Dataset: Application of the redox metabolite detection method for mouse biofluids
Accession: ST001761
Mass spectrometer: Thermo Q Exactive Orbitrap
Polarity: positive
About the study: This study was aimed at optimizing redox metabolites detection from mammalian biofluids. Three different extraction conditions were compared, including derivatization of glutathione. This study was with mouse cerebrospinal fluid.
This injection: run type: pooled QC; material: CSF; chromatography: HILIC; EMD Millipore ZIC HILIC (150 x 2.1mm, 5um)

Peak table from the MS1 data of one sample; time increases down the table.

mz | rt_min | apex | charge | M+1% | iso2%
127.087 | 12.66 | 3.0e4 | - | - | -
445.119 | 12.66 | 2.7e4 | - | - | -
251.070 | 12.66 | 2.6e4 | - | - | -
170.129 | 12.66 | 2.4e4 | - | - | -
166.064 | 12.66 | 2.4e4 | - | - | -
153.102 | 12.66 | 2.3e4 | - | - | -
181.122 | 12.66 | 2.2e4 | - | - | -
457.158 | 12.66 | 2.0e4 | - | - | -
278.269 | 12.70 | 3.1e4 | - | - | -
375.937 | 12.70 | 2.4e4 | - | - | -
128.071 | 12.70 | 2.3e4 | - | - | -
180.159 | 12.70 | 2.1e4 | - | - | -
317.149 | 12.73 | 2.8e4 | - | - | -
72.081 | 12.73 | 2.7e4 | - | - | -
124.112 | 12.73 | 2.6e4 | - | - | -
305.268 | 12.73 | 2.6e4 | - | - | -
170.165 | 12.73 | 2.5e4 | - | - | -
131.118 | 12.73 | 2.5e4 | - | - | -
493.408 | 12.73 | 2.5e4 | - | - | -
157.122 | 12.73 | 2.3e4 | - | - | -
180.044 | 12.73 | 2.1e4 | - | - | -
141.139 | 12.73 | 2.1e4 | - | - | -
174.112 | 12.73 | 2.0e4 | - | - | -
122.060 | 12.73 | 2.0e4 | - | - | -
361.365 | 12.73 | 2.0e4 | - | - | -
256.175 | 12.73 | 1.7e4 | - | - | -
244.933 | 12.77 | 3.8e4 | - | - | -
242.914 | 12.77 | 3.6e4 | - | - | -
75.093 | 12.77 | 3.1e4 | - | - | -
184.181 | 12.77 | 3.0e4 | - | - | -
464.143 | 12.77 | 3.0e4 | - | - | -
472.339 | 12.77 | 2.9e4 | - | - | -
244.190 | 12.77 | 2.7e4 | - | - | -
362.211 | 12.77 | 2.6e4 | - | - | -
277.179 | 12.77 | 2.5e4 | - | - | -
266.914 | 12.77 | 2.5e4 | - | - | -
304.899 | 12.77 | 2.4e4 | - | - | -
760.217 | 12.77 | 2.4e4 | - | - | -
274.994 | 12.77 | 2.1e4 | - | - | -
208.133 | 12.77 | 1.6e4 | - | - | -
424.363 | 12.81 | 3.4e4 | - | - | -
380.336 | 12.81 | 2.6e4 | - | - | -
292.908 | 12.81 | 2.6e4 | - | - | -
115.112 | 12.81 | 2.6e4 | - | - | -
460.269 | 12.81 | 2.3e4 | - | - | -
211.169 | 12.81 | 2.1e4 | - | - | -
197.154 | 12.81 | 1.8e4 | - | - | -
74.079 | 12.81 | 1.5e4 | - | - | -
685.201 | 12.84 | 2.6e4 | - | - | -
140.082 | 12.84 | 2.4e4 | - | - | -
88.112 | 12.84 | 1.9e4 | - | - | -
287.221 | 12.88 | 3.0e4 | - | - | -
179.064 | 12.88 | 3.0e4 | - | - | -
708.487 | 12.88 | 2.8e4 | - | - | -
327.252 | 12.88 | 2.6e4 | - | - | -
218.895 | 12.88 | 2.6e4 | - | - | -
173.201 | 12.88 | 2.3e4 | - | - | -
154.990 | 12.88 | 2.2e4 | - | - | -
556.440 | 12.88 | 2.1e4 | - | - | -
154.097 | 12.88 | 1.5e4 | - | - | -
351.937 | 12.92 | 3.4e4 | - | - | -
188.129 | 12.92 | 3.0e4 | - | - | -
305.268 | 12.92 | 2.8e4 | - | - | -
220.133 | 12.92 | 2.5e4 | - | - | -
129.139 | 12.92 | 2.4e4 | - | - | -
133.097 | 12.92 | 2.2e4 | - | - | -
247.227 | 12.92 | 1.7e4 | - | - | -
126.055 | 12.92 | 1.4e4 | - | - | -
181.122 | 12.95 | 2.8e4 | - | - | -
203.223 | 12.95 | 2.8e4 | - | - | -
210.196 | 12.95 | 2.7e4 | - | - | -
120.044 | 12.95 | 2.2e4 | - | - | -
170.129 | 12.95 | 2.1e4 | - | - | -
157.122 | 12.95 | 2.0e4 | - | - | -
280.104 | 12.99 | 3.8e4 | - | - | -
195.974 | 12.99 | 3.4e4 | - | - | -
159.157 | 12.99 | 1.8e4 | - | - | -
262.165 | 12.99 | 1.7e4 | - | - | -
116.071 | 13.03 | 3.7e4 | - | - | -
140.118 | 13.03 | 3.3e4 | - | - | -
238.180 | 13.03 | 2.7e4 | - | - | -
143.118 | 13.03 | 2.4e4 | - | - | -
457.158 | 13.03 | 2.3e4 | - | - | -
752.513 | 13.03 | 2.2e4 | - | - | -
476.321 | 13.03 | 1.6e4 | - | - | -
332.999 | 13.06 | 3.4e4 | - | - | -
612.180 | 13.06 | 2.2e4 | - | - | -
340.882 | 13.06 | 2.0e4 | - | - | -
188.942 | 13.06 | 1.9e4 | - | - | -
185.154 | 13.06 | 1.9e4 | - | - | -
252.123 | 13.10 | 2.9e4 | - | - | -
236.113 | 13.10 | 2.4e4 | - | - | -
180.102 | 13.10 | 2.2e4 | - | - | -
127.075 | 13.10 | 2.1e4 | - | - | -
152.118 | 13.10 | 2.1e4 | - | - | -
182.165 | 13.10 | 2.0e4 | - | - | -
614.483 | 13.10 | 1.9e4 | - | - | -
219.983 | 13.10 | 1.8e4 | - | - | -
111.055 | 13.10 | 1.8e4 | - | - | -
126.091 | 13.10 | 1.6e4 | - | - | -
121.101 | 13.10 | 1.6e4 | - | - | -
322.909 | 13.14 | 2.4e4 | - | - | -
144.066 | 13.14 | 2.4e4 | - | - | -
304.936 | 13.14 | 1.8e4 | - | - | -
350.326 | 13.17 | 3.2e4 | - | - | -
351.937 | 13.17 | 3.2e4 | - | - | -
170.118 | 13.17 | 2.7e4 | - | - | -
102.055 | 13.17 | 2.5e4 | - | - | -
125.096 | 13.17 | 2.5e4 | - | - | -
127.112 | 13.17 | 2.0e4 | - | - | -
268.190 | 13.17 | 1.8e4 | - | - | -
183.102 | 13.21 | 3.5e4 | - | - | -
312.167 | 13.21 | 3.3e4 | - | - | -
166.107 | 13.21 | 3.2e4 | - | - | -
186.185 | 13.21 | 3.2e4 | - | - | -
408.272 | 13.21 | 2.8e4 | - | - | -
304.299 | 13.21 | 2.8e4 | - | - | -
220.133 | 13.21 | 2.7e4 | - | - | -
168.138 | 13.21 | 2.5e4 | - | - | -
223.063 | 13.21 | 2.4e4 | - | - | -
292.908 | 13.21 | 2.3e4 | - | - | -
305.268 | 13.21 | 2.3e4 | - | - | -
206.067 | 13.21 | 2.2e4 | - | - | -
570.457 | 13.21 | 2.2e4 | - | - | -
404.235 | 13.21 | 2.1e4 | - | - | -
181.122 | 13.21 | 2.0e4 | - | - | -
336.310 | 13.21 | 1.9e4 | - | - | -
380.336 | 13.21 | 1.7e4 | - | - | -
124.112 | 13.21 | 1.6e4 | - | - | -
327.252 | 13.24 | 3.0e4 | - | - | -
230.140 | 13.24 | 2.8e4 | - | - | -
135.080 | 13.24 | 2.8e4 | - | - | -
308.279 | 13.24 | 2.5e4 | - | - | -
128.071 | 13.24 | 2.3e4 | - | - | -
203.223 | 13.24 | 2.2e4 | - | - | -
109.101 | 13.24 | 2.1e4 | - | - | -
164.103 | 13.24 | 2.0e4 | - | - | -
151.075 | 13.24 | 1.7e4 | - | - | -
253.179 | 13.28 | 3.4e4 | - | - | -
358.979 | 13.28 | 3.2e4 | - | - | -
260.912 | 13.28 | 2.9e4 | - | - | -
449.366 | 13.28 | 2.9e4 | - | - | -
74.060 | 13.28 | 2.7e4 | - | - | -
184.181 | 13.28 | 2.4e4 | - | - | -
520.436 | 13.28 | 2.3e4 | - | - | -
230.175 | 13.28 | 2.1e4 | - | - | -
138.055 | 13.28 | 2.1e4 | - | - | -
588.446 | 13.28 | 1.9e4 | - | - | -
444.331 | 13.32 | 3.4e4 | - | - | -
218.895 | 13.32 | 3.2e4 | - | - | -
357.282 | 13.32 | 3.2e4 | - | - | -
208.191 | 13.32 | 2.6e4 | - | - | -
760.218 | 13.32 | 2.3e4 | - | - | -
180.159 | 13.32 | 2.0e4 | - | - | -
250.051 | 13.32 | 1.9e4 | - | - | -
294.206 | 13.32 | 1.8e4 | - | - | -
225.196 | 13.35 | 3.1e4 | - | - | -
200.201 | 13.35 | 2.5e4 | - | - | -
115.123 | 13.35 | 2.2e4 | - | - | -
157.086 | 13.35 | 1.9e4 | - | - | -
309.226 | 13.35 | 1.9e4 | - | - | -
300.201 | 13.35 | 1.8e4 | - | - | -
131.086 | 13.35 | 1.6e4 | - | - | -
512.415 | 13.35 | 1.6e4 | - | - | -
238.180 | 13.39 | 3.3e4 | - | - | -
242.914 | 13.39 | 3.3e4 | - | - | -
437.345 | 13.39 | 2.7e4 | - | - | -
251.046 | 13.39 | 2.7e4 | - | - | -
173.201 | 13.39 | 2.5e4 | - | - | -
115.112 | 13.39 | 2.3e4 | - | - | -
432.237 | 13.39 | 2.2e4 | - | - | -
141.139 | 13.39 | 2.2e4 | - | - | -
153.127 | 13.39 | 1.9e4 | - | - | -
237.169 | 13.43 | 3.0e4 | - | - | -
120.089 | 13.43 | 2.9e4 | - | - | -
154.086 | 13.43 | 2.6e4 | - | - | -
278.268 | 13.43 | 2.4e4 | - | - | -
106.086 | 13.43 | 2.3e4 | - | - | -
685.201 | 13.43 | 2.2e4 | - | - | -
180.102 | 13.43 | 1.9e4 | - | - | -
142.948 | 13.43 | 1.9e4 | - | - | -
158.118 | 13.46 | 2.6e4 | - | - | -
169.086 | 13.46 | 2.4e4 | - | - | -
143.118 | 13.46 | 2.3e4 | - | - | -
239.128 | 13.46 | 2.2e4 | - | - | -
164.103 | 13.46 | 2.0e4 | - | - | -
72.081 | 13.50 | 3.1e4 | - | - | -
178.123 | 13.50 | 3.0e4 | - | - | -
244.190 | 13.50 | 3.0e4 | - | - | -
194.154 | 13.50 | 1.9e4 | - | - | -
112.087 | 13.50 | 1.5e4 | - | - | -
156.102 | 13.54 | 2.2e4 | - | - | -
219.983 | 13.54 | 1.6e4 | - | - | -
111.117 | 13.54 | 1.5e4 | - | - | -
127.087 | 13.57 | 2.8e4 | - | - | -
111.055 | 13.57 | 2.2e4 | - | - | -
217.107 | 13.57 | 2.1e4 | - | - | -
126.066 | 13.57 | 1.7e4 | - | - | -
185.154 | 13.61 | 2.9e4 | - | - | -
168.138 | 13.61 | 2.9e4 | - | - | -
277.179 | 13.61 | 2.6e4 | - | - | -
305.268 | 13.61 | 2.6e4 | - | - | -
327.252 | 13.61 | 2.4e4 | - | - | -
236.113 | 13.61 | 2.4e4 | - | - | -
292.908 | 13.61 | 2.2e4 | - | - | -
291.252 | 13.61 | 1.9e4 | - | - | -
521.381 | 13.65 | 2.8e4 | - | - | -
166.064 | 13.65 | 2.8e4 | - | - | -
220.182 | 13.65 | 2.6e4 | - | - | -
166.107 | 13.65 | 2.5e4 | - | - | -
142.086 | 13.65 | 2.3e4 | - | - | -
251.070 | 13.65 | 2.3e4 | - | - | -
153.127 | 13.65 | 2.2e4 | - | - | -
115.075 | 13.65 | 1.9e4 | - | - | -
178.131 | 13.68 | 2.6e4 | - | - | -
233.967 | 13.68 | 2.3e4 | - | - | -
422.866 | 13.68 | 2.0e4 | - | - | -
254.175 | 13.68 | 1.9e4 | - | - | -
322.910 | 13.72 | 2.8e4 | - | - | -
124.041 | 13.76 | 3.1e4 | - | - | -
357.282 | 13.76 | 2.8e4 | - | - | -
424.363 | 13.76 | 2.4e4 | - | - | -
120.044 | 13.76 | 2.3e4 | - | - | -
278.269 | 13.76 | 2.2e4 | - | - | -
122.060 | 13.76 | 2.2e4 | - | - | -
312.167 | 13.76 | 2.1e4 | - | - | -
124.112 | 13.76 | 2.1e4 | - | - | -
170.129 | 13.76 | 2.1e4 | - | - | -
344.892 | 13.76 | 2.0e4 | - | - | -
336.311 | 13.76 | 1.8e4 | - | - | -
289.273 | 13.76 | 1.7e4 | - | - | -
244.190 | 13.79 | 3.2e4 | - | - | -
127.087 | 13.79 | 2.8e4 | - | - | -
220.133 | 13.79 | 2.8e4 | - | - | -
280.162 | 13.79 | 2.6e4 | - | - | -
230.140 | 13.79 | 2.5e4 | - | - | -
180.044 | 13.79 | 2.5e4 | - | - | -
191.128 | 13.79 | 2.3e4 | - | - | -
131.118 | 13.79 | 2.1e4 | - | - | -
261.946 | 13.79 | 2.1e4 | - | - | -
425.287 | 13.79 | 2.0e4 | - | - | -
157.122 | 13.79 | 2.0e4 | - | - | -
550.217 | 13.79 | 1.8e4 | - | - | -
260.912 | 13.83 | 3.4e4 | - | - | -
317.149 | 13.83 | 2.3e4 | - | - | -
445.119 | 13.83 | 2.1e4 | - | - | -
203.143 | 13.83 | 1.9e4 | - | - | -
74.113 | 13.83 | 1.5e4 | - | - | -
261.121 | 13.87 | 3.1e4 | - | - | -
212.164 | 13.87 | 2.9e4 | - | - | -
101.107 | 13.87 | 2.6e4 | - | - | -
173.201 | 13.87 | 2.4e4 | - | - | -
268.190 | 13.87 | 2.2e4 | - | - | -
235.154 | 13.87 | 2.0e4 | - | - | -
234.149 | 13.90 | 2.3e4 | - | - | -
100.039 | 13.90 | 2.1e4 | - | - | -
125.038 | 13.94 | 3.6e4 | - | - | -
535.264 | 13.94 | 3.4e4 | - | - | -
202.069 | 13.94 | 2.3e4 | - | - | -
378.900 | 13.94 | 1.8e4 | - | - | -
266.914 | 13.97 | 2.1e4 | - | - | -
195.138 | 13.97 | 2.1e4 | - | - | -
539.163 | 13.97 | 2.0e4 | - | - | -
327.253 | 13.97 | 1.7e4 | - | - | -
193.159 | 14.01 | 2.6e4 | - | - | -
457.158 | 14.01 | 2.6e4 | - | - | -
358.979 | 14.01 | 2.5e4 | - | - | -
173.154 | 14.01 | 2.3e4 | - | - | -
165.113 | 14.01 | 1.7e4 | - | - | -
227.128 | 14.01 | 1.5e4 | - | - | -
312.167 | 14.04 | 3.2e4 | - | - | -
159.100 | 14.04 | 2.2e4 | - | - | -
183.138 | 14.04 | 1.8e4 | - | - | -
208.191 | 14.06 | 2.8e4 | - | - | -
115.112 | 14.06 | 2.7e4 | - | - | -
322.909 | 14.06 | 2.4e4 | - | - | -
180.102 | 14.06 | 2.1e4 | - | - | -
157.086 | 14.06 | 1.8e4 | - | - | -
300.201 | 14.06 | 1.8e4 | - | - | -
211.952 | 14.06 | 1.8e4 | - | - | -
137.046 | 14.06 | 1.7e4 | - | - | -
304.899 | 14.06 | 1.7e4 | - | - | -
326.146 | 14.06 | 1.6e4 | - | - | -
165.091 | 14.06 | 1.6e4 | - | - | -
185.165 | 14.06 | 1.4e4 | - | - | -
415.042 | 14.09 | 3.0e4 | - | - | -
364.136 | 14.09 | 2.4e4 | - | - | -
261.946 | 14.09 | 2.3e4 | - | - | -
234.134 | 14.09 | 2.1e4 | - | - | -
154.097 | 14.09 | 1.9e4 | - | - | -
153.102 | 14.09 | 1.9e4 | - | - | -
686.199 | 14.09 | 1.9e4 | - | - | -
166.046 | 14.09 | 1.8e4 | - | - | -
400.253 | 14.09 | 1.8e4 | - | - | -
432.237 | 14.09 | 1.7e4 | - | - | -
297.058 | 14.09 | 1.7e4 | - | - | -
256.175 | 14.09 | 1.6e4 | - | - | -
275.164 | 14.09 | 1.4e4 | - | - | -
116.002 | 14.11 | 2.2e4 | - | - | -
493.408 | 14.11 | 2.0e4 | - | - | -
284.294 | 14.11 | 2.0e4 | - | - | -
99.055 | 14.11 | 2.0e4 | - | - | -
292.908 | 14.11 | 1.9e4 | - | - | -
221.074 | 14.11 | 1.8e4 | - | - | -
230.175 | 14.14 | 2.5e4 | - | - | -
200.128 | 14.14 | 2.0e4 | - | - | -
91.054 | 14.14 | 2.0e4 | - | - | -
268.190 | 14.14 | 1.9e4 | - | - | -
520.436 | 14.14 | 1.7e4 | - | - | -
207.017 | 14.14 | 1.7e4 | - | - | -
122.071 | 14.14 | 1.7e4 | - | - | -
154.050 | 14.14 | 1.5e4 | - | - | -
179.092 | 14.14 | 1.4e4 | - | - | -
493.349 | 14.16 | 2.5e4 | - | - | -
521.381 | 14.16 | 2.4e4 | - | - | -
174.112 | 14.16 | 2.3e4 | - | - | -
156.102 | 14.16 | 2.1e4 | - | - | -
344.227 | 14.16 | 2.0e4 | - | - | -
153.139 | 14.16 | 1.8e4 | - | - | -
137.103 | 14.19 | 3.0e4 | - | - | -
305.268 | 14.19 | 2.7e4 | - | - | -
197.154 | 14.19 | 2.5e4 | - | - | -
309.227 | 14.19 | 2.4e4 | - | - | -
362.211 | 14.19 | 2.4e4 | - | - | -
304.299 | 14.19 | 2.2e4 | - | - | -
614.482 | 14.19 | 2.2e4 | - | - | -
185.154 | 14.19 | 2.1e4 | - | - | -
306.300 | 14.19 | 1.8e4 | - | - | -
239.128 | 14.21 | 2.6e4 | - | - | -
448.349 | 14.21 | 2.4e4 | - | - | -
189.148 | 14.21 | 2.2e4 | - | - | -
129.102 | 14.21 | 2.1e4 | - | - | -
425.287 | 14.21 | 2.1e4 | - | - | -
140.971 | 14.21 | 1.9e4 | - | - | -
186.160 | 14.21 | 1.7e4 | - | - | -
278.268 | 14.24 | 2.2e4 | - | - | -
152.118 | 14.24 | 2.1e4 | - | - | -
164.930 | 14.24 | 1.6e4 | - | - | -
512.415 | 14.26 | 2.5e4 | - | - | -
221.138 | 14.26 | 1.8e4 | - | - | -
73.076 | 14.26 | 1.6e4 | - | - | -
144.102 | 14.29 | 2.9e4 | - | - | -
156.991 | 14.29 | 2.5e4 | - | - | -
79.021 | 14.29 | 2.5e4 | - | - | -
156.077 | 14.29 | 2.0e4 | - | - | -
104.107 | 14.29 | 1.7e4 | - | - | -
203.143 | 14.29 | 1.7e4 | - | - | -
184.133 | 14.29 | 1.7e4 | - | - | -
193.134 | 14.29 | 1.7e4 | - | - | -
117.102 | 14.31 | 3.1e4 | - | - | -
224.185 | 14.31 | 2.3e4 | - | - | -
121.076 | 14.31 | 2.3e4 | - | - | -
187.144 | 14.31 | 2.1e4 | - | - | -
116.071 | 14.31 | 2.0e4 | - | - | -
151.075 | 14.31 | 1.9e4 | - | - | -
201.160 | 14.31 | 1.9e4 | - | - | -
142.948 | 14.31 | 1.8e4 | - | - | -
294.206 | 14.31 | 1.8e4 | - | - | -
172.141 | 14.31 | 1.7e4 | - | - | -
240.096 | 14.31 | 1.6e4 | - | - | -
308.279 | 14.34 | 2.5e4 | - | - | -
74.113 | 14.34 | 2.4e4 | - | - | -
111.117 | 14.34 | 2.3e4 | - | - | -
220.177 | 14.34 | 2.3e4 | - | - | -
177.112 | 14.34 | 2.3e4 | - | - | -
155.154 | 14.34 | 2.2e4 | - | - | -
115.964 | 14.34 | 1.4e4 | - | - | -
424.363 | 14.36 | 3.3e4 | - | - | -
193.002 | 14.36 | 3.2e4 | - | - | -
215.164 | 14.36 | 2.5e4 | - | - | -
214.984 | 14.36 | 2.5e4 | - | - | -
200.201 | 14.36 | 2.3e4 | - | - | -
154.948 | 14.36 | 2.1e4 | - | - | -
266.914 | 14.36 | 2.0e4 | - | - | -
231.159 | 14.36 | 1.9e4 | - | - | -
170.925 | 14.36 | 1.6e4 | - | - | -
241.191 | 14.36 | 1.6e4 | - | - | -
194.154 | 14.39 | 2.2e4 | - | - | -
116.016 | 14.39 | 1.7e4 | - | - | -
241.059 | 14.39 | 1.6e4 | - | - | -
225.196 | 14.41 | 3.4e4 | - | - | -
236.113 | 14.41 | 2.7e4 | - | - | -
196.126 | 14.41 | 2.6e4 | - | - | -
378.901 | 14.41 | 1.9e4 | - | - | -
121.101 | 14.41 | 1.8e4 | - | - | -
148.060 | 14.44 | 2.3e4 | - | - | -
708.487 | 14.44 | 2.2e4 | - | - | -
159.065 | 14.44 | 2.0e4 | - | - | -
166.064 | 14.44 | 2.0e4 | - | - | -
289.273 | 14.44 | 1.7e4 | - | - | -
163.112 | 14.46 | 2.2e4 | - | - | -
254.175 | 14.46 | 1.9e4 | - | - | -
312.228 | 14.46 | 1.8e4 | - | - | -
152.118 | 14.46 | 1.7e4 | - | - | -
109.076 | 14.46 | 1.6e4 | - | - | -
220.182 | 14.49 | 2.8e4 | - | - | -
230.175 | 14.49 | 2.6e4 | - | - | -
153.127 | 14.49 | 2.5e4 | - | - | -
154.123 | 14.49 | 2.0e4 | - | - | -
137.071 | 14.49 | 2.0e4 | - | - | -
